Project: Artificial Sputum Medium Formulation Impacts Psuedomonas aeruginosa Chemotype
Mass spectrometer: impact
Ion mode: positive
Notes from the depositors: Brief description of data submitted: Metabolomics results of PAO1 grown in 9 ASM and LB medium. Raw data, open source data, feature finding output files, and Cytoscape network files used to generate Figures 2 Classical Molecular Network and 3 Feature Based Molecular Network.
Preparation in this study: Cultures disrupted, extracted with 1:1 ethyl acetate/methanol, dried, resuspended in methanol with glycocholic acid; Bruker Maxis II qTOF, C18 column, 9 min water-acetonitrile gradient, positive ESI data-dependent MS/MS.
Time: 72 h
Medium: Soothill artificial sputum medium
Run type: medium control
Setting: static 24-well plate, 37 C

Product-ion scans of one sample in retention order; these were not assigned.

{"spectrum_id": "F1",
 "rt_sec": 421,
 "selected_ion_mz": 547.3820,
 "ions": [[95.085,1],[104.108,1],[125.000,1],[184.073,15],[185.077,1],[254.079,1],[547.381,100]]}

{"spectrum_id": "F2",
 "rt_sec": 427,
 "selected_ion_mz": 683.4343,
 "ions": [[184.073,13],[371.276,1],[608.397,1],[683.434,100]]}

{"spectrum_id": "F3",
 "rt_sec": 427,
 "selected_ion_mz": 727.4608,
 "ions": [[86.097,1],[166.068,1],[184.073,8],[327.252,1],[542.493,2],[543.496,1],[666.481,3],[667.496,1],[725.561,1],[727.460,100]]}

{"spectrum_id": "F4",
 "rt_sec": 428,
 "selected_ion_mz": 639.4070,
 "ions": [[184.074,4],[327.250,1],[341.306,1],[553.302,1],[639.408,100]]}

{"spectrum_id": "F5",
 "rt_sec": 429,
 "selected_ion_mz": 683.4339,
 "ions": [[184.072,17],[185.075,2],[608.386,1],[683.433,100]]}

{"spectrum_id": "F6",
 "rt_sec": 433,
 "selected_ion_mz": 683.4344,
 "ions": [[184.073,50],[185.075,2],[341.306,2],[385.240,1],[387.276,1],[427.263,1],[468.301,1],[529.790,1],[681.451,1],[683.435,100]]}

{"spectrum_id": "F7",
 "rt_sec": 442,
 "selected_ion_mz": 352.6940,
 "ions": [[86.097,14],[107.050,6],[125.001,11],[184.073,100],[185.076,12],[209.051,8],[227.059,25],[264.269,56],[265.271,7],[283.268,6]]}

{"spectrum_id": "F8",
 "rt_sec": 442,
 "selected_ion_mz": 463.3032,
 "ions": [[86.098,3],[124.999,2],[156.074,4],[166.088,3],[178.095,3],[184.074,24],[185.074,3],[337.166,3],[432.179,3],[463.302,100]]}

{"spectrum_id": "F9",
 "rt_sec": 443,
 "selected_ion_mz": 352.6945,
 "ions": [[82.066,8],[86.097,24],[124.999,16],[161.132,6],[184.073,100],[209.047,16],[211.109,5],[227.056,7],[264.267,55],[265.272,6]]}

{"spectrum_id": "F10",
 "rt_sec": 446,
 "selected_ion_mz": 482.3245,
 "ions": [[86.102,9],[132.103,10],[142.086,10],[147.080,9],[173.022,14],[177.115,10],[184.073,46],[310.308,10],[341.303,100],[342.307,34]]}

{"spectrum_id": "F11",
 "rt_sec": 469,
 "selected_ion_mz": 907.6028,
 "ions": [[104.107,1],[184.073,100],[185.077,5],[186.077,1],[258.172,1],[650.434,1],[724.541,1],[848.535,3],[849.533,2],[907.601,43]]}

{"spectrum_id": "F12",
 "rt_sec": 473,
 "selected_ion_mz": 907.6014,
 "ions": [[86.097,2],[184.073,100],[185.077,6],[650.438,1],[724.536,2],[848.532,2],[849.543,3],[889.581,1],[905.600,2],[907.602,42]]}

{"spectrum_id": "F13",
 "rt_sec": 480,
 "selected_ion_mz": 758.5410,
 "ions": [[86.097,3],[104.071,33],[133.086,4],[184.073,100],[185.077,5],[258.170,4],[500.366,3],[740.541,3],[742.547,3],[758.541,98]]}

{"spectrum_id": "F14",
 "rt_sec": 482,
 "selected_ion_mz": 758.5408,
 "ions": [[97.104,3],[104.070,29],[154.124,3],[184.072,100],[185.074,7],[258.171,3],[740.532,4],[741.542,4],[743.548,4],[758.541,96]]}

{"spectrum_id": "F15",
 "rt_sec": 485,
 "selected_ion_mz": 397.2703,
 "ions": [[68.053,6],[104.106,8],[116.071,5],[125.001,13],[156.077,5],[158.993,7],[163.016,5],[184.073,100],[185.075,16],[378.209,6]]}

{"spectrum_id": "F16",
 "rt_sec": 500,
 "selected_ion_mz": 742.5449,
 "ions": [[104.071,35],[109.102,3],[184.073,30],[185.076,4],[258.168,3],[313.272,6],[599.504,13],[600.510,9],[601.520,3],[742.546,100]]}

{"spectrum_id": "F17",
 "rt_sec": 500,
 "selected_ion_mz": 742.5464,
 "ions": [[104.071,33],[105.072,4],[184.073,38],[240.163,3],[258.171,4],[313.273,6],[599.507,9],[600.508,9],[601.521,3],[742.546,100]]}

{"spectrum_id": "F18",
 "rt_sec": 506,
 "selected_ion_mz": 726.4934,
 "ions": [[86.097,4],[146.982,5],[184.073,100],[185.076,5],[542.491,17],[543.494,6],[666.486,14],[667.488,7],[692.487,7],[693.485,3]]}

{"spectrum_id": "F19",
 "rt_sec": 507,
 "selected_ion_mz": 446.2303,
 "ions": [[171.138,10],[184.075,2],[307.082,6],[308.105,3],[334.107,6],[335.113,24],[336.117,4],[418.197,2],[419.204,1],[446.230,100]]}

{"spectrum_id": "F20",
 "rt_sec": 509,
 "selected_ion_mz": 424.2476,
 "ions": [[149.023,5],[159.022,6],[171.106,5],[184.074,7],[211.099,47],[239.091,8],[267.091,19],[295.151,5],[378.206,100],[379.210,27]]}

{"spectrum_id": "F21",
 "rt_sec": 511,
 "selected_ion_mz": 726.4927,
 "ions": [[86.097,2],[104.070,2],[146.984,5],[184.073,100],[185.075,6],[542.492,18],[543.494,8],[666.487,21],[667.490,7],[692.485,4]]}

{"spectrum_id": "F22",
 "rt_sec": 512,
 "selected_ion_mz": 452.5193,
 "ions": [[184.075,4],[184.207,2],[251.047,4],[310.350,2],[312.362,11],[313.368,3],[325.209,1],[382.349,4],[438.339,4],[452.520,100]]}

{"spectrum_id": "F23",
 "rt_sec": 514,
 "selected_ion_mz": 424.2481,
 "ions": [[171.105,2],[184.072,4],[211.099,47],[212.104,9],[239.092,5],[267.090,10],[377.300,2],[378.207,100],[379.211,27],[380.212,4]]}

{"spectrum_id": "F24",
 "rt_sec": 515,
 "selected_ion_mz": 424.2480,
 "ions": [[184.073,6],[211.099,55],[212.101,9],[239.098,6],[267.088,13],[268.098,6],[377.293,3],[378.206,100],[379.210,30],[380.210,4]]}

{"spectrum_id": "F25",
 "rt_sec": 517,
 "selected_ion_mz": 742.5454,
 "ions": [[104.071,31],[184.073,30],[185.077,4],[203.180,4],[313.273,13],[314.278,6],[599.504,46],[600.509,26],[601.516,6],[742.547,100]]}

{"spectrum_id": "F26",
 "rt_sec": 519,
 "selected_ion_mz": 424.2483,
 "ions": [[149.025,9],[171.104,9],[184.074,8],[211.098,58],[212.101,15],[239.093,7],[267.086,14],[268.092,7],[378.206,100],[379.210,17]]}

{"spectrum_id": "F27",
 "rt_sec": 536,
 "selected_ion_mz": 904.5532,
 "ions": [[146.982,13],[184.074,100],[304.092,17],[313.276,12],[517.388,15],[528.341,7],[533.381,24],[599.504,7],[601.512,8],[657.377,7]]}

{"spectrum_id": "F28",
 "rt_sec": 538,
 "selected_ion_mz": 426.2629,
 "ions": [[123.044,1],[184.073,1],[211.100,2],[212.104,1],[312.125,2],[324.233,1],[353.233,1],[380.222,100],[381.226,24],[382.228,3]]}

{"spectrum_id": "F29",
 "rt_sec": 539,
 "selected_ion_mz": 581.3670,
 "ions": [[138.027,26],[139.036,29],[195.099,49],[198.049,38],[251.127,30],[267.122,31],[282.145,50],[323.146,45],[423.236,100],[439.232,54]]}

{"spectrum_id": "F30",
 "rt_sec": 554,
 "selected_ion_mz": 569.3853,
 "ions": [[122.081,11],[184.074,28],[229.144,14],[279.193,89],[280.196,15],[313.185,25],[329.176,100],[330.182,26],[530.892,11],[569.385,54]]}

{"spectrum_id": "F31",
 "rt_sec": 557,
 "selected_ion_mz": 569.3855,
 "ions": [[181.086,10],[277.178,45],[278.179,13],[279.194,100],[313.184,14],[327.164,33],[329.177,89],[330.180,9],[331.169,10],[569.381,47]]}

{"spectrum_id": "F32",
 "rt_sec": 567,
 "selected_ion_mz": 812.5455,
 "ions": [[146.981,5],[184.073,100],[625.342,5],[629.477,16],[630.473,7],[753.470,12],[754.469,8],[755.485,8],[810.538,4],[812.543,20]]}

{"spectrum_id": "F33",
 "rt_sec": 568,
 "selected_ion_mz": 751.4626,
 "ions": [[184.073,100],[309.131,11],[368.147,10],[393.225,11],[421.221,22],[437.216,10],[493.239,10],[593.328,44],[594.330,14],[609.330,15]]}

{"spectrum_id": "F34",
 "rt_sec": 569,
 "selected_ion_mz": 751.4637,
 "ions": [[184.073,100],[211.094,7],[265.143,7],[309.131,11],[324.151,6],[368.145,10],[421.220,10],[593.330,19],[594.338,10],[609.322,7]]}

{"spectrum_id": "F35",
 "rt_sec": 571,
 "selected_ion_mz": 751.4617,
 "ions": [[184.073,100],[381.152,18],[421.220,21],[437.215,13],[452.236,18],[593.329,34],[609.326,15],[610.331,13],[705.458,10],[751.463,9]]}

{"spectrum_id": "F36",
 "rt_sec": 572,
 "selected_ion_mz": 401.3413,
 "ions": [[81.071,15],[121.066,18],[149.132,14],[161.135,22],[175.114,19],[187.148,15],[189.127,15],[365.313,20],[383.334,22],[401.343,100]]}

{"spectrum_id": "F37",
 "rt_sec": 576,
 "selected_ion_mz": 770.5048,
 "ions": [[184.073,100],[240.160,9],[258.171,12],[496.296,10],[580.385,8],[612.380,7],[640.410,13],[641.413,10],[768.563,10],[770.511,11]]}

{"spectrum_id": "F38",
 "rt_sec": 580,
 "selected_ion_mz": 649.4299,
 "ions": [[184.072,50],[211.095,13],[223.096,18],[461.328,12],[467.367,7],[525.901,11],[587.412,9],[590.399,14],[647.440,31],[649.430,100]]}

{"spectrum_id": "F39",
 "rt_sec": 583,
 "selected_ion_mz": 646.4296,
 "ions": [[184.073,16],[262.144,10],[280.155,9],[414.258,6],[474.278,8],[526.386,5],[586.407,24],[587.419,6],[644.417,7],[646.428,100]]}

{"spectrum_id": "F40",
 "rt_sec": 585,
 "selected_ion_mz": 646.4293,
 "ions": [[184.073,18],[211.093,6],[262.145,13],[281.160,5],[525.893,6],[527.390,7],[534.311,6],[586.408,16],[644.421,11],[646.429,100]]}

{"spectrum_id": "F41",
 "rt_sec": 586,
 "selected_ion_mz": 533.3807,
 "ions": [[195.099,7],[251.124,4],[307.112,5],[339.294,3],[361.193,5],[363.170,9],[473.317,4],[495.301,16],[531.259,15],[533.382,100]]}

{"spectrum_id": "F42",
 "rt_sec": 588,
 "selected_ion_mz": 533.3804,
 "ions": [[305.132,12],[361.193,16],[363.173,13],[417.257,17],[418.266,7],[473.319,10],[495.300,100],[496.304,19],[531.258,25],[533.384,69]]}

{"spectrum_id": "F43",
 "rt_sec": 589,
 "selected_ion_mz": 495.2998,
 "ions": [[81.072,5],[155.104,6],[169.051,6],[181.084,6],[266.254,3],[378.781,5],[413.265,4],[441.219,7],[493.459,4],[495.301,100]]}

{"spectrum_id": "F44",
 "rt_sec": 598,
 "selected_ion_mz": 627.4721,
 "ions": [[102.055,6],[196.132,3],[233.190,8],[308.258,100],[309.261,25],[377.279,38],[378.283,8],[525.897,3],[526.897,3],[627.472,33]]}

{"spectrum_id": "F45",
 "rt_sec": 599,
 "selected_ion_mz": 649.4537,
 "ions": [[184.074,3],[326.341,2],[330.240,6],[342.201,1],[475.277,1],[525.896,2],[526.891,2],[647.411,3],[647.453,2],[649.454,100]]}

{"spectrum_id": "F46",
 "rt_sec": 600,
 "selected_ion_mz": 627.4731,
 "ions": [[102.055,5],[233.189,16],[308.258,100],[309.263,21],[377.279,41],[378.282,7],[525.892,4],[526.896,6],[543.911,2],[627.474,26]]}

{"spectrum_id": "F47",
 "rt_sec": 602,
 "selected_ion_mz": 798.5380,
 "ions": [[184.072,30],[240.160,38],[496.294,40],[540.318,32],[580.386,26],[640.406,100],[641.409,29],[656.404,65],[668.441,23],[798.538,78]]}

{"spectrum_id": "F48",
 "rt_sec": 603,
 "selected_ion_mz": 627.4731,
 "ions": [[163.108,11],[233.190,27],[260.162,12],[308.259,100],[377.279,43],[378.280,16],[525.897,55],[526.905,15],[527.899,22],[543.906,28]]}

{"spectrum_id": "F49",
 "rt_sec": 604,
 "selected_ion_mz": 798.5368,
 "ions": [[198.148,27],[240.159,35],[468.297,28],[496.288,65],[540.319,23],[580.384,34],[640.405,100],[641.411,49],[656.403,74],[798.537,65]]}

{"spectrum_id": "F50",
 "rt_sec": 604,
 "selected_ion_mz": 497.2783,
 "ions": [[161.136,9],[163.077,13],[177.090,9],[184.077,11],[197.074,11],[205.089,10],[242.147,11],[298.274,16],[441.213,15],[497.278,100]]}

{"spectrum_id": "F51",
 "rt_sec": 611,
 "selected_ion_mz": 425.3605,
 "ions": [[86.095,7],[95.088,8],[142.944,8],[161.103,10],[169.054,8],[193.121,7],[235.131,7],[262.145,7],[383.186,6],[425.362,100]]}

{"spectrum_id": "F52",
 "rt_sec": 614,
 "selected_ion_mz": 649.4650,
 "ions": [[184.073,9],[195.101,10],[393.222,11],[477.351,9],[489.360,8],[525.898,31],[526.899,14],[647.343,32],[647.449,31],[649.466,100]]}

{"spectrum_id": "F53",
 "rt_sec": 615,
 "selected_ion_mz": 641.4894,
 "ions": [[102.055,50],[177.126,6],[233.189,100],[234.192,14],[334.239,16],[335.242,5],[391.297,15],[392.299,5],[639.429,4],[641.489,22]]}

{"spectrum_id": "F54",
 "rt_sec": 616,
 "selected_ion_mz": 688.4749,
 "ions": [[216.102,5],[308.153,5],[429.249,5],[516.335,6],[576.352,10],[628.453,20],[629.459,6],[632.449,6],[686.466,10],[688.477,100]]}

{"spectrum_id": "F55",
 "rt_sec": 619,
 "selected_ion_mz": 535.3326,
 "ions": [[251.046,18],[282.278,20],[307.108,47],[363.172,100],[364.174,28],[419.236,35],[420.242,11],[457.350,33],[475.294,10],[497.281,35]]}

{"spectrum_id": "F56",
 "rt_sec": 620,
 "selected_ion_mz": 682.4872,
 "ions": [[199.135,5],[240.153,4],[369.227,9],[425.328,4],[426.255,4],[453.357,6],[467.372,4],[519.366,6],[589.436,4],[682.489,100]]}

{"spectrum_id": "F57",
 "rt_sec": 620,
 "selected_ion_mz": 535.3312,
 "ions": [[251.045,22],[282.280,25],[307.109,51],[308.113,9],[363.171,100],[364.175,19],[419.233,26],[457.352,19],[475.301,10],[497.280,24]]}

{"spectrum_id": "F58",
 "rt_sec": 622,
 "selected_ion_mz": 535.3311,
 "ions": [[251.047,21],[282.280,30],[307.108,36],[363.172,100],[364.176,26],[419.235,29],[420.241,10],[457.349,5],[497.279,31],[498.274,4]]}

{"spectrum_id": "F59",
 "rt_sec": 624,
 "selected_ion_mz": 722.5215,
 "ions": [[68.053,4],[240.158,13],[465.354,5],[551.329,6],[607.387,10],[648.479,5],[663.459,5],[704.517,6],[720.472,6],[722.521,100]]}

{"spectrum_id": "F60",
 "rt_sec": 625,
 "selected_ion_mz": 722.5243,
 "ions": [[83.087,10],[229.144,7],[240.161,20],[394.262,10],[551.329,11],[607.392,9],[649.488,8],[663.462,11],[674.495,7],[722.520,100]]}

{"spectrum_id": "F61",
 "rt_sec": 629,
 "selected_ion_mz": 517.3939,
 "ions": [[105.002,21],[251.044,21],[307.108,44],[308.114,19],[363.171,100],[364.175,24],[419.235,32],[475.295,15],[477.306,11],[515.390,15]]}

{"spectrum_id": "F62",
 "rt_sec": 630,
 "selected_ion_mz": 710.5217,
 "ions": [[141.162,5],[227.153,6],[240.160,11],[369.232,5],[467.379,6],[636.485,6],[666.425,4],[692.515,7],[708.500,5],[710.519,100]]}

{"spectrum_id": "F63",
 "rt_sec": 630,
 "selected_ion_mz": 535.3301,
 "ions": [[251.046,19],[252.049,11],[282.279,23],[283.284,10],[307.109,37],[308.113,17],[363.172,100],[364.178,24],[419.237,42],[497.277,40]]}

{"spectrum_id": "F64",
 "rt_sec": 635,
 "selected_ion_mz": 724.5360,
 "ions": [[109.102,4],[222.151,5],[240.158,6],[467.376,6],[468.378,3],[469.304,2],[570.432,3],[706.529,3],[722.517,8],[724.536,100]]}

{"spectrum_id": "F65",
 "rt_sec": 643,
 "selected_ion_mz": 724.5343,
 "ions": [[109.107,11],[240.160,11],[296.184,7],[467.373,7],[468.377,7],[512.786,8],[651.517,7],[706.528,12],[707.529,8],[724.536,100]]}

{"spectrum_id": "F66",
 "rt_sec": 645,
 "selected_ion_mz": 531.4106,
 "ions": [[73.029,12],[85.103,20],[97.104,6],[105.001,100],[106.003,4],[123.012,11],[159.010,6],[169.195,4],[345.209,12],[346.219,5]]}

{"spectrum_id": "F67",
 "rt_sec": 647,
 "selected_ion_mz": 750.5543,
 "ions": [[81.070,5],[122.083,4],[221.120,4],[240.157,13],[241.165,4],[385.270,4],[468.297,3],[486.313,5],[664.513,5],[750.551,100]]}

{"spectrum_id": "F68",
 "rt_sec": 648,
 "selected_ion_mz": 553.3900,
 "ions": [[111.117,2],[130.160,2],[263.199,10],[312.170,3],[313.181,100],[314.185,16],[315.178,8],[551.352,2],[551.637,8],[553.393,51]]}

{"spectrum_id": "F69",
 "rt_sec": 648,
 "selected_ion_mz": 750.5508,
 "ions": [[81.069,6],[109.102,10],[136.116,7],[155.107,6],[240.156,7],[252.158,6],[296.196,5],[676.519,7],[748.530,7],[750.556,100]]}

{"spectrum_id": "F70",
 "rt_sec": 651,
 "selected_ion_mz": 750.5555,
 "ions": [[240.159,5],[314.192,3],[383.248,3],[394.255,3],[468.293,5],[486.312,3],[493.388,6],[494.394,5],[748.534,6],[750.553,100]]}

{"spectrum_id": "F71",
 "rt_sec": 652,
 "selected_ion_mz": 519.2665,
 "ions": [[96.053,6],[196.139,5],[301.216,6],[309.261,6],[321.252,5],[364.180,8],[517.362,10],[519.260,100]]}

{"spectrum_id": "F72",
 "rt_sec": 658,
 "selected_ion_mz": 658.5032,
 "ions": [[130.164,7],[239.123,8],[243.088,7],[255.118,6],[432.239,9],[434.243,7],[546.378,12],[656.442,6],[656.488,16],[658.503,100]]}

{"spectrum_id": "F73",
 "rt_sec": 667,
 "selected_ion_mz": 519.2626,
 "ions": [[123.042,5],[181.083,5],[182.046,5],[255.119,6],[261.131,5],[364.178,6],[517.364,7],[519.260,100]]}

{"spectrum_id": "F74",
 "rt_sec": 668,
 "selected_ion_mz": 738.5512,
 "ions": [[155.105,5],[165.085,4],[166.124,10],[226.144,7],[313.161,8],[407.278,4],[408.203,4],[415.202,4],[565.432,4],[738.551,100]]}

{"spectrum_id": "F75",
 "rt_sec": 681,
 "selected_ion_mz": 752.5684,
 "ions": [[154.121,6],[237.108,2],[240.159,13],[296.182,3],[324.206,2],[468.304,4],[495.407,10],[514.342,2],[734.548,2],[752.568,100]]}

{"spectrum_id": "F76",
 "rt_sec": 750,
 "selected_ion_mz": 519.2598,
 "ions": [[197.077,3],[203.105,3],[223.138,3],[267.124,5],[295.193,4],[315.168,4],[353.193,4],[461.188,3],[517.376,8],[519.261,100]]}

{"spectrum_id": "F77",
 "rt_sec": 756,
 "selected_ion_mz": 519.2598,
 "ions": [[179.065,2],[190.046,2],[191.028,3],[195.969,3],[231.061,2],[253.135,2],[405.266,2],[437.227,2],[517.376,2],[519.259,100]]}

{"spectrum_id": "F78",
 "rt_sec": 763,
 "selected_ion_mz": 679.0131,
 "ions": [[104.992,10],[186.995,43],[187.999,4],[268.997,100],[270.002,7],[271.003,2],[351.003,7],[433.004,12],[434.009,2],[515.009,2]]}

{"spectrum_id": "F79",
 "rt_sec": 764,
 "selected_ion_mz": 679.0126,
 "ions": [[104.992,12],[186.995,51],[187.998,3],[228.984,1],[268.997,100],[270.000,6],[351.001,5],[433.003,14],[434.005,2],[515.008,2]]}

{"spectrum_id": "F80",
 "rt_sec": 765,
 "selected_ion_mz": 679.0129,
 "ions": [[104.992,16],[186.995,54],[187.999,1],[228.984,2],[268.997,100],[270.000,5],[271.002,1],[351.002,8],[433.005,11],[515.012,2]]}

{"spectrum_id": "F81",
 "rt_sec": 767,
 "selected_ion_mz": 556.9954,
 "ions": [[64.977,5],[167.007,4],[181.079,4],[186.997,15],[228.984,100],[268.998,9],[310.993,3],[313.182,4],[392.985,5],[404.075,4]]}

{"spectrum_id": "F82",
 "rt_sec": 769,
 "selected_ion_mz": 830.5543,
 "ions": [[146.982,92],[184.073,100],[304.093,73],[329.113,44],[363.105,37],[388.185,81],[489.354,46],[500.310,78],[505.350,43],[613.348,51]]}

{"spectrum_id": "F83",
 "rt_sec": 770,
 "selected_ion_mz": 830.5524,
 "ions": [[146.982,76],[184.072,100],[304.092,54],[388.188,39],[489.355,40],[500.313,31],[505.352,28],[559.325,19],[613.347,32],[629.345,25]]}

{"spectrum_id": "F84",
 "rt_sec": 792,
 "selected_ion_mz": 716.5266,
 "ions": [[107.085,5],[123.118,5],[184.073,66],[239.235,8],[306.278,6],[327.122,5],[481.262,5],[575.503,100],[576.509,37],[577.513,7]]}

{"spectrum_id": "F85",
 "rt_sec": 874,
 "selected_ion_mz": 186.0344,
 "ions": [[99.063,7],[101.018,24],[102.998,100],[104.993,13],[108.966,9],[113.011,8],[121.008,27],[132.999,15],[145.008,56],[163.017,33]]}

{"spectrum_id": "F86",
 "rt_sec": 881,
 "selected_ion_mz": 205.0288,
 "ions": [[98.975,7],[101.019,28],[102.969,38],[102.998,27],[104.997,10],[127.955,7],[145.008,100],[146.017,14],[163.021,9],[187.076,8]]}

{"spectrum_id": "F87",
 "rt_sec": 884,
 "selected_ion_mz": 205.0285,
 "ions": [[101.018,18],[102.998,38],[121.009,8],[123.969,8],[132.999,12],[143.928,13],[145.008,100],[146.016,15],[147.012,8],[163.019,28]]}

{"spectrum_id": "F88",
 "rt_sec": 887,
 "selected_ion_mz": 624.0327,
 "ions": [[393.972,2],[413.977,1],[455.993,1],[475.995,2],[477.990,4],[540.005,10],[541.008,1],[558.016,3],[622.029,100],[624.039,3]]}

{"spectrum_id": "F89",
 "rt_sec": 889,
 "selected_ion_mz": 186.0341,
 "ions": [[101.019,42],[102.998,45],[104.993,20],[119.029,7],[121.008,38],[127.956,9],[132.999,22],[145.007,100],[146.016,8],[163.017,20]]}

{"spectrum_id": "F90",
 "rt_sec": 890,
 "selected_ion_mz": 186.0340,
 "ions": [[101.017,46],[102.997,52],[121.007,32],[131.005,11],[132.999,12],[139.019,11],[144.024,9],[145.008,100],[146.014,11],[163.018,35]]}

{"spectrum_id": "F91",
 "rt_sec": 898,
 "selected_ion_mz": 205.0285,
 "ions": [[78.951,6],[101.019,19],[102.968,11],[102.997,17],[104.995,8],[123.002,6],[145.009,100],[163.021,18],[163.968,10],[181.026,8]]}

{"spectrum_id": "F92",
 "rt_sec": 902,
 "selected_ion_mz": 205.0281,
 "ions": [[101.019,10],[102.021,6],[105.005,6],[119.030,15],[119.984,6],[121.009,29],[133.960,8],[145.008,100],[146.019,14],[163.017,32]]}

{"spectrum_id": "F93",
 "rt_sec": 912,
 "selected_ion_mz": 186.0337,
 "ions": [[59.012,12],[83.075,8],[101.017,70],[102.997,68],[104.992,9],[119.029,16],[121.008,59],[145.008,100],[146.020,18],[163.019,38]]}

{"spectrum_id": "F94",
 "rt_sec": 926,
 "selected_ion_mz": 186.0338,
 "ions": [[61.013,11],[101.018,47],[102.019,12],[102.999,57],[104.990,11],[121.007,19],[121.024,8],[131.003,10],[145.008,100],[163.019,30]]}

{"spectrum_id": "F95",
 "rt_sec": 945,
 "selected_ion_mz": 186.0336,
 "ions": [[60.992,11],[62.983,8],[101.018,68],[102.007,11],[102.997,93],[104.995,9],[119.029,19],[121.009,26],[145.009,100],[163.018,34]]}
